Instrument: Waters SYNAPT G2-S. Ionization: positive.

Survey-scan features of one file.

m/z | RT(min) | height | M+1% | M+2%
875.250 | 10.22 | 3.7e2 | - | -
907.238 | 10.22 | 5.1e2 | - | -
295.126 | 10.22 | 4.0e2 | - | -
313.031 | 10.22 | 3.9e2 | - | -
348.987 | 10.24 | 6.2e2 | - | -
429.070 | 10.24 | 4.6e2 | - | -
761.203 | 10.24 | 4.5e2 | - | -
391.043 | 10.24 | 3.8e2 | - | -
835.214 | 10.26 | 3.7e2 | - | -
124.022 | 10.27 | 7.3e2 | - | -
237.054 | 10.27 | 6.0e2 | - | -
428.072 | 10.28 | 6.9e2 | - | -
906.238 | 10.29 | 5.9e2 | - | -
298.175 | 10.29 | 4.9e2 | - | -
983.259 | 10.29 | 3.7e2 | - | -
233.010 | 10.29 | 8.0e2 | 17 | -
427.295 | 10.29 | 5.3e2 | - | -
361.090 | 10.29 | 4.4e2 | - | -
451.066 | 10.29 | 5.4e2 | 30 | -
265.043 | 10.29 | 5.0e2 | - | -
278.712 | 10.29 | 4.1e2 | - | -
980.255 | 10.29 | 4.1e2 | - | -
300.235 | 10.30 | 4.4e2 | - | -
947.262 | 10.32 | 3.9e2 | - | -
337.090 | 10.32 | 5.8e2 | - | -
104.998 | 10.33 | 5.6e2 | - | -
240.982 | 10.33 | 4.6e2 | - | -
257.193 | 10.33 | 4.0e2 | - | -
219.009 | 10.33 | 3.8e2 | - | -
265.045 | 10.34 | 5.0e2 | - | -
252.026 | 10.34 | 4.2e2 | - | -
295.126 | 10.34 | 4.0e2 | - | -
349.105 | 10.34 | 7.6e2 | - | -
298.173 | 10.34 | 6.3e2 | - | -
129.035 | 10.34 | 5.9e2 | - | -
252.021 | 10.34 | 5.9e2 | - | -
906.235 | 10.34 | 5.7e2 | 78 | -
262.058 | 10.34 | 4.6e2 | - | -
834.215 | 10.34 | 4.6e2 | - | -
336.995 | 10.34 | 3.8e2 | - | -
212.090 | 10.34 | 7.9e2 | - | -
92.999 | 10.34 | 7.0e2 | - | -
324.185 | 10.34 | 5.5e2 | - | -
364.182 | 10.34 | 3.9e2 | - | -
409.000 | 10.34 | 3.8e2 | - | -
391.046 | 10.35 | 7.0e2 | 27 | -
834.221 | 10.35 | 5.3e2 | - | -
215.001 | 10.35 | 3.8e2 | - | -
685.189 | 10.38 | 8.0e2 | - | -
133.029 | 10.38 | 7.9e2 | - | -
101.004 | 10.38 | 3.9e2 | - | -
759.192 | 10.38 | 3.7e2 | - | -
367.230 | 10.41 | 3.9e2 | 35 | -
685.185 | 10.45 | 5.4e2 | - | -
158.009 | 10.46 | 8.2e2 | - | -
561.052 | 10.46 | 4.6e2 | - | -
409.005 | 10.46 | 4.3e2 | - | -
190.199 | 10.46 | 4.1e2 | - | -
348.986 | 10.47 | 7.6e2 | - | -
458.459 | 10.47 | 5.6e2 | - | -
759.210 | 10.47 | 7.4e2 | - | -
300.233 | 10.47 | 5.0e2 | - | -
313.032 | 10.47 | 3.6e2 | - | -
252.021 | 10.48 | 4.4e2 | - | -
349.105 | 10.48 | 7.2e2 | 35 | -
906.243 | 10.48 | 6.7e2 | - | -
391.045 | 10.48 | 6.4e2 | - | -
104.998 | 10.48 | 5.0e2 | - | -
257.956 | 10.48 | 4.7e2 | - | -
276.280 | 10.48 | 4.0e2 | - | -
81.069 | 10.48 | 3.8e2 | - | -
233.097 | 10.49 | 8.3e2 | - | -
514.523 | 10.49 | 6.5e2 | - | -
201.074 | 10.49 | 3.6e2 | - | -
324.189 | 10.49 | 5.6e2 | - | -
980.254 | 10.49 | 5.1e2 | - | -
441.082 | 10.49 | 5.3e2 | - | -
761.200 | 10.49 | 4.4e2 | - | -
410.058 | 10.50 | 5.0e2 | - | -
300.237 | 10.50 | 4.2e2 | - | -
451.066 | 10.50 | 5.9e2 | - | -
451.062 | 10.50 | 6.0e2 | - | -
214.949 | 10.50 | 5.9e2 | - | -
427.298 | 10.50 | 4.3e2 | - | -
257.191 | 10.50 | 4.2e2 | - | -
409.007 | 10.51 | 6.1e2 | - | -
686.184 | 10.51 | 6.3e2 | - | -
374.931 | 10.51 | 4.0e2 | - | -
305.296 | 10.51 | 4.2e2 | - | -
293.030 | 10.51 | 4.1e2 | - | -
201.071 | 10.52 | 3.8e2 | - | -
262.056 | 10.52 | 3.7e2 | - | -
102.966 | 10.52 | 4.6e2 | - | -
760.210 | 10.52 | 4.1e2 | - | -
284.325 | 10.52 | 3.6e2 | - | -
233.099 | 10.54 | 5.6e2 | - | -
133.030 | 10.54 | 4.2e2 | - | -
237.056 | 10.54 | 3.8e2 | - | -
561.048 | 10.55 | 4.0e2 | - | -
611.170 | 10.55 | 3.7e2 | - | -
561.055 | 10.56 | 3.8e2 | - | -
321.755 | 10.56 | 3.7e2 | - | -
391.046 | 10.56 | 4.5e2 | - | -
409.005 | 10.56 | 4.3e2 | - | -
686.189 | 10.57 | 6.2e2 | - | -
411.102 | 10.57 | 5.5e2 | - | -
761.205 | 10.57 | 4.1e2 | - | -
107.014 | 10.57 | 3.8e2 | - | -
834.220 | 10.57 | 5.2e2 | 75 | -
873.247 | 10.57 | 3.7e2 | - | -
348.989 | 10.58 | 3.6e2 | - | -
384.254 | 10.58 | 6.5e2 | - | -
233.095 | 10.58 | 4.4e2 | - | -
908.237 | 10.58 | 4.1e2 | - | -
334.331 | 10.61 | 7.0e2 | - | -
276.281 | 10.61 | 4.4e2 | - | -
687.186 | 10.63 | 3.8e2 | 28 | -
336.996 | 10.65 | 5.5e2 | - | -
342.759 | 10.66 | 3.9e2 | - | -
257.194 | 10.66 | 3.8e2 | - | -
427.296 | 10.66 | 5.8e2 | - | -
137.005 | 10.66 | 3.6e2 | - | -
386.317 | 10.66 | 3.6e2 | - | -
173.059 | 10.67 | 4.1e2 | - | -
324.188 | 10.69 | 6.7e2 | - | -
364.182 | 10.69 | 4.6e2 | - | -
514.522 | 10.69 | 6.3e2 | - | -
906.247 | 10.71 | 4.7e2 | - | -
337.095 | 10.71 | 4.0e2 | - | -
834.226 | 10.72 | 5.0e2 | - | -
237.052 | 10.72 | 4.4e2 | - | -
832.233 | 10.72 | 3.9e2 | - | -
81.068 | 10.73 | 3.9e2 | - | -
411.102 | 10.73 | 5.6e2 | - | -
907.243 | 10.73 | 4.1e2 | - | -
319.323 | 10.74 | 3.7e2 | - | -
367.229 | 10.75 | 5.3e2 | - | -
133.029 | 10.75 | 6.0e2 | - | -
284.325 | 10.75 | 3.8e2 | - | -
240.264 | 10.76 | 3.6e2 | - | -
832.210 | 10.76 | 5.2e2 | - | -
337.089 | 10.76 | 5.8e2 | - | -
428.070 | 10.76 | 4.1e2 | - | -
163.038 | 10.76 | 3.7e2 | - | -
280.116 | 10.77 | 4.3e2 | - | -
79.053 | 10.77 | 3.6e2 | - | -
349.106 | 10.78 | 7.7e2 | - | -
133.030 | 10.78 | 4.3e2 | - | -
447.121 | 10.79 | 4.5e2 | - | -
445.078 | 10.79 | 6.2e2 | - | -
834.226 | 10.79 | 4.2e2 | - | -
906.236 | 10.80 | 5.6e2 | - | -
761.204 | 10.80 | 4.2e2 | - | -
252.029 | 10.82 | 4.1e2 | - | -
262.056 | 10.83 | 5.0e2 | - | -
906.244 | 10.84 | 4.3e2 | - | -
354.160 | 10.86 | 7.9e2 | - | -
257.193 | 10.86 | 5.9e2 | - | -
237.054 | 10.86 | 4.7e2 | - | -
364.281 | 10.89 | 4.6e2 | - | -
834.223 | 10.89 | 6.2e2 | - | -
343.274 | 10.89 | 5.0e2 | - | -
324.191 | 10.89 | 4.1e2 | - | -
237.059 | 10.89 | 3.8e2 | - | -
324.187 | 10.89 | 7.1e2 | 16 | -
514.523 | 10.90 | 5.7e2 | - | -
686.186 | 10.90 | 5.7e2 | - | -
907.242 | 10.90 | 4.6e2 | - | -
455.109 | 10.90 | 5.4e2 | - | -
367.228 | 10.90 | 4.9e2 | - | -
948.263 | 10.90 | 4.0e2 | - | -
334.331 | 10.91 | 4.5e2 | - | -
873.242 | 10.91 | 3.8e2 | 67 | -
336.089 | 10.91 | 8.9e2 | - | -
298.173 | 10.91 | 6.3e2 | - | -
237.055 | 10.91 | 4.8e2 | - | -
611.172 | 10.91 | 4.1e2 | - | -
299.717 | 10.91 | 3.7e2 | - | -
219.009 | 10.92 | 4.0e2 | - | -
427.296 | 10.92 | 6.4e2 | - | -
300.734 | 10.92 | 5.2e2 | - | -
136.010 | 10.92 | 4.0e2 | - | -
252.029 | 10.92 | 3.8e2 | - | -
610.167 | 10.93 | 8.8e2 | - | -
411.101 | 10.93 | 7.6e2 | - | -
410.269 | 10.93 | 3.6e2 | - | -
295.125 | 10.93 | 4.4e2 | - | -
447.124 | 10.93 | 4.0e2 | - | -
832.217 | 10.94 | 6.3e2 | - | -
610.170 | 10.95 | 5.4e2 | 40 | 61
364.795 | 10.95 | 4.3e2 | - | -
237.051 | 10.95 | 4.0e2 | - | -
458.461 | 10.96 | 5.5e2 | - | -
278.711 | 10.96 | 4.2e2 | - | -
265.043 | 10.96 | 3.6e2 | - | -
412.107 | 10.96 | 4.1e2 | - | -
386.315 | 10.99 | 4.0e2 | - | -
445.079 | 10.99 | 4.2e2 | - | -
163.039 | 10.99 | 3.8e2 | - | -
281.143 | 11.00 | 4.6e2 | - | -
279.130 | 11.00 | 6.5e2 | - | -
513.378 | 11.00 | 3.9e2 | - | -
281.147 | 11.01 | 4.9e2 | - | -
686.185 | 11.01 | 6.6e2 | - | -
470.335 | 11.01 | 5.5e2 | - | -
233.240 | 11.01 | 4.3e2 | - | -
342.759 | 11.01 | 3.8e2 | - | -
364.796 | 11.02 | 5.0e2 | - | -
284.325 | 11.02 | 4.7e2 | - | -
760.192 | 11.02 | 4.4e2 | - | -
334.331 | 11.02 | 7.0e2 | - | -
276.281 | 11.02 | 5.0e2 | - | -
305.295 | 11.02 | 3.9e2 | - | -
250.073 | 11.05 | 4.4e2 | - | -
101.004 | 11.05 | 4.3e2 | - | -
429.359 | 11.05 | 3.6e2 | - | -
685.187 | 11.06 | 7.8e2 | - | -
173.059 | 11.06 | 4.5e2 | - | -
300.233 | 11.06 | 6.8e2 | - | -
257.194 | 11.09 | 3.7e2 | - | -
278.714 | 11.09 | 6.2e2 | - | -
429.110 | 11.09 | 3.6e2 | - | -
237.053 | 11.10 | 6.6e2 | - | -
343.275 | 11.10 | 6.4e2 | - | -
384.251 | 11.10 | 5.1e2 | - | -
161.048 | 11.10 | 4.0e2 | - | -
251.017 | 11.10 | 5.4e2 | - | -
173.061 | 11.11 | 3.8e2 | - | -
237.059 | 11.11 | 3.8e2 | - | -
253.028 | 11.12 | 5.2e2 | - | -
113.003 | 11.12 | 6.5e2 | - | -
262.057 | 11.12 | 4.7e2 | - | -
214.249 | 11.12 | 4.5e2 | - | -
337.088 | 11.13 | 5.5e2 | - | -
385.799 | 11.17 | 4.3e2 | - | -
321.754 | 11.18 | 7.7e2 | - | -
341.217 | 11.18 | 6.4e2 | - | -
255.131 | 11.18 | 7.5e2 | - | -
119.013 | 11.19 | 8.4e2 | - | -
240.263 | 11.19 | 4.0e2 | - | -
873.245 | 11.19 | 3.9e2 | - | -
364.795 | 11.20 | 5.1e2 | 51 | -
610.173 | 11.20 | 4.5e2 | - | -
103.018 | 11.21 | 6.6e2 | - | -
342.757 | 11.22 | 5.1e2 | - | -
908.243 | 11.22 | 3.8e2 | - | -
455.106 | 11.22 | 6.6e2 | - | -
458.458 | 11.23 | 5.3e2 | - | -
257.193 | 11.23 | 4.9e2 | - | -
158.992 | 11.23 | 6.1e2 | - | -
364.279 | 11.23 | 5.1e2 | - | -
101.004 | 11.23 | 3.8e2 | - | -
161.048 | 11.23 | 3.9e2 | - | -
305.296 | 11.24 | 6.4e2 | - | -
760.208 | 11.24 | 6.0e2 | - | -
233.098 | 11.24 | 4.7e2 | - | -
251.019 | 11.24 | 7.0e2 | - | -
514.227 | 11.24 | 4.2e2 | - | -
322.255 | 11.24 | 3.9e2 | - | -
760.201 | 11.25 | 8.3e2 | - | -
129.034 | 11.25 | 8.7e2 | - | -
834.216 | 11.25 | 6.1e2 | - | -
295.125 | 11.25 | 4.9e2 | - | -
298.173 | 11.26 | 7.4e2 | - | -
250.072 | 11.26 | 4.5e2 | - | -
163.039 | 11.26 | 4.5e2 | - | -
337.089 | 11.27 | 7.6e2 | - | -
321.754 | 11.27 | 6.5e2 | - | -
265.044 | 11.27 | 4.1e2 | - | -
907.234 | 11.27 | 4.0e2 | - | -
343.275 | 11.27 | 7.3e2 | 57 | -
458.466 | 11.28 | 5.0e2 | - | -
612.173 | 11.28 | 3.7e2 | - | -
71.048 | 11.28 | 6.6e2 | - | -
280.115 | 11.28 | 3.6e2 | - | -
685.187 | 11.29 | 8.5e2 | - | -
760.194 | 11.29 | 4.5e2 | - | -
834.224 | 11.29 | 5.0e2 | - | -
427.075 | 11.35 | 5.6e2 | - | -
136.011 | 11.35 | 4.1e2 | - | -
305.296 | 11.35 | 5.9e2 | - | -
427.061 | 11.35 | 5.3e2 | - | -
364.181 | 11.35 | 4.7e2 | - | -
313.030 | 11.35 | 3.8e2 | - | -
470.343 | 11.35 | 3.7e2 | - | -
832.228 | 11.36 | 5.6e2 | - | -
385.794 | 11.36 | 3.9e2 | - | -
610.167 | 11.36 | 5.2e2 | - | -
257.192 | 11.36 | 4.7e2 | 46 | -
686.191 | 11.38 | 4.8e2 | - | -
342.758 | 11.39 | 4.6e2 | - | -
158.993 | 11.39 | 4.1e2 | - | -
385.800 | 11.39 | 5.4e2 | 51 | -
906.232 | 11.39 | 4.5e2 | - | -
238.022 | 11.40 | 3.8e2 | - | -
471.081 | 11.41 | 4.1e2 | - | -
265.045 | 11.41 | 3.9e2 | - | -
832.220 | 11.41 | 7.7e2 | 63 | -
367.229 | 11.41 | 5.6e2 | - | -
194.973 | 11.41 | 4.5e2 | - | -
263.100 | 11.41 | 8.6e2 | - | -
610.171 | 11.41 | 8.0e2 | - | -
262.058 | 11.41 | 4.7e2 | - | -
343.275 | 11.42 | 5.1e2 | 62 | -
612.168 | 11.42 | 3.9e2 | - | -
367.235 | 11.42 | 4.3e2 | - | -
906.238 | 11.42 | 4.2e2 | - | -
376.955 | 11.42 | 4.1e2 | - | -
311.042 | 11.42 | 3.8e2 | - | -
132.014 | 11.43 | 4.7e2 | - | -
251.020 | 11.43 | 6.5e2 | - | -
324.191 | 11.43 | 4.4e2 | - | -
361.358 | 11.44 | 5.5e2 | - | -
334.330 | 11.44 | 4.8e2 | - | -
233.079 | 11.45 | 3.6e2 | - | -
349.105 | 11.45 | 8.7e2 | - | -
427.073 | 11.46 | 6.2e2 | - | -
233.097 | 11.46 | 4.5e2 | - | -
265.045 | 11.46 | 4.4e2 | - | -
364.280 | 11.46 | 3.8e2 | - | -
219.009 | 11.46 | 4.7e2 | - | -
760.202 | 11.47 | 7.6e2 | - | -
427.292 | 11.47 | 4.9e2 | - | -
107.014 | 11.47 | 4.2e2 | - | -
81.069 | 11.47 | 4.2e2 | - | -
386.315 | 11.47 | 4.4e2 | - | -
447.123 | 11.47 | 4.0e2 | - | -
536.153 | 11.47 | 4.0e2 | - | -
361.085 | 11.47 | 6.9e2 | - | -
834.221 | 11.47 | 5.9e2 | 74 | -
761.204 | 11.49 | 4.3e2 | - | -
514.235 | 11.50 | 4.2e2 | - | -
130.131 | 11.51 | 3.7e2 | - | -
685.186 | 11.52 | 7.4e2 | - | -
237.054 | 11.52 | 5.5e2 | - | -
407.320 | 11.55 | 3.9e2 | - | -
410.267 | 11.55 | 3.6e2 | - | -
240.264 | 11.57 | 4.4e2 | - | -
343.277 | 11.57 | 3.8e2 | - | -
342.758 | 11.57 | 3.6e2 | - | -
317.080 | 11.57 | 4.0e2 | - | -
428.841 | 11.57 | 3.7e2 | - | -
161.049 | 11.58 | 4.6e2 | - | -
133.029 | 11.58 | 6.9e2 | - | -
364.797 | 11.59 | 5.9e2 | - | -
300.735 | 11.59 | 3.9e2 | - | -
278.711 | 11.59 | 5.2e2 | - | -
132.014 | 11.59 | 4.3e2 | - | -
119.014 | 11.60 | 8.6e2 | - | -
459.469 | 11.60 | 4.1e2 | - | -
361.354 | 11.60 | 5.3e2 | - | -
834.221 | 11.61 | 6.1e2 | - | -
833.220 | 11.61 | 5.6e2 | - | -
610.170 | 11.61 | 5.0e2 | - | -
906.237 | 11.61 | 4.0e2 | - | -
280.115 | 11.61 | 4.0e2 | - | -
386.317 | 11.62 | 4.0e2 | - | -
458.462 | 11.62 | 5.8e2 | - | -
685.188 | 11.62 | 7.3e2 | - | -
514.522 | 11.62 | 5.6e2 | - | -
269.110 | 11.63 | 8.1e2 | - | -
300.737 | 11.63 | 4.0e2 | - | -
415.252 | 11.63 | 6.3e2 | - | -
343.276 | 11.63 | 4.3e2 | 48 | -
361.086 | 11.64 | 8.7e2 | - | -
427.074 | 11.64 | 4.1e2 | - | -
322.256 | 11.64 | 3.7e2 | - | -
427.066 | 11.64 | 4.8e2 | 31 | -
161.048 | 11.64 | 4.2e2 | - | -
342.756 | 11.65 | 3.9e2 | - | -
300.734 | 11.68 | 4.4e2 | - | -
686.181 | 11.68 | 4.5e2 | - | -
150.024 | 11.68 | 4.1e2 | - | -
761.205 | 11.68 | 3.7e2 | 63 | -
278.713 | 11.69 | 6.0e2 | - | -
257.192 | 11.69 | 4.2e2 | - | -
832.220 | 11.69 | 6.5e2 | - | -
298.173 | 11.69 | 6.4e2 | - | -
300.233 | 11.69 | 5.3e2 | - | -
297.145 | 11.69 | 4.9e2 | - | -
470.337 | 11.69 | 4.8e2 | - | -
255.132 | 11.71 | 5.7e2 | - | -
262.057 | 11.71 | 4.4e2 | - | -
71.048 | 11.71 | 6.6e2 | - | -
337.091 | 11.71 | 5.7e2 | - | -
906.237 | 11.71 | 4.2e2 | - | -
284.324 | 11.72 | 3.8e2 | - | -
610.170 | 11.73 | 6.7e2 | - | -
163.037 | 11.73 | 4.4e2 | - | -
212.090 | 11.73 | 6.8e2 | - | -
336.996 | 11.74 | 5.6e2 | - | -
686.186 | 11.74 | 5.0e2 | - | -
233.079 | 11.74 | 3.9e2 | - | -
833.222 | 11.78 | 5.3e2 | - | -
364.795 | 11.78 | 4.3e2 | - | -
81.069 | 11.79 | 5.1e2 | - | -
136.009 | 11.79 | 4.7e2 | - | -
297.141 | 11.79 | 8.6e2 | - | -
295.126 | 11.79 | 5.3e2 | - | -
361.358 | 11.80 | 6.1e2 | - | -
